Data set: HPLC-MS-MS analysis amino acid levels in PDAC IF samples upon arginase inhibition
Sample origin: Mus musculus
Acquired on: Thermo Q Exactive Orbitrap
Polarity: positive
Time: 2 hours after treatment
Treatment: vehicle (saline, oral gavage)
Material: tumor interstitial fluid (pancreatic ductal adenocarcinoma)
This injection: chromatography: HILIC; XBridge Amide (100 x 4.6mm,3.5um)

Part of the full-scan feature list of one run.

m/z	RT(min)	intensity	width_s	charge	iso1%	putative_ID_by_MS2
74.0964	0.12	2.6e7	11	-	-
83.0602	0.19	1.1e7	12	-	-
114.0661	0.30	2.3e6	70	-	-
79.9896	0.30	1.4e6	20	-	-
81.0447	0.37	4.7e6	17	-	-
83.0603	0.50	1.1e7	6	-	-
79.9897	0.50	1.4e6	18	-	-
81.0447	0.53	4.6e6	11	-	-
132.1018	0.68	2.4e6	74	-	-
81.0447	1.04	4.7e6	28	-	-
79.9897	1.04	1.6e6	8	-	-
83.0603	1.09	1.1e7	38	1	0
90.0549	1.19	1.1e6	26	-	-
118.0861	1.34	1.2e6	75	-	-	C5H12NO2+
83.0603	1.42	1.0e7	8	-	-
83.0602	1.52	1.1e7	12	-	-
114.0661	1.52	2.0e6	112	-	-
136.9400	1.55	2.1e6	175	-	-
81.0447	1.70	4.9e6	37	-	-
90.0549	1.70	1.1e6	20	-	-
83.0603	1.73	1.1e7	15	-	-
90.0549	1.80	1.1e6	11	-	-
81.0447	1.93	4.7e6	9	-	-
83.0603	2.03	1.1e7	25	-	-
81.0448	2.14	4.2e6	8	-	-
79.9897	2.27	1.5e6	12	-	-
118.0861	2.27	1.1e6	92	-	-	C5H12NO2+
90.0549	2.42	1.1e6	38	-	-
81.0447	2.47	4.6e6	20	-	-
83.0603	2.49	1.1e7	22	-	-
81.0447	2.65	4.7e6	14	-	-
83.0602	2.73	1.1e7	17	-	-
81.0447	2.88	4.4e6	5	-	-
81.0447	2.90	4.4e6	23	-	-
90.0549	2.90	1.1e6	20	-	-
429.3720	3.29	8.1e5	9	-	-
369.3509	3.31	3.3e6	11	1	28	C27H45+
458.4195	3.34	8.3e6	13	1	29	C27H56NO4+
114.0661	3.34	1.8e6	6	-	-
64.0159	3.36	1.6e6	6	-	-
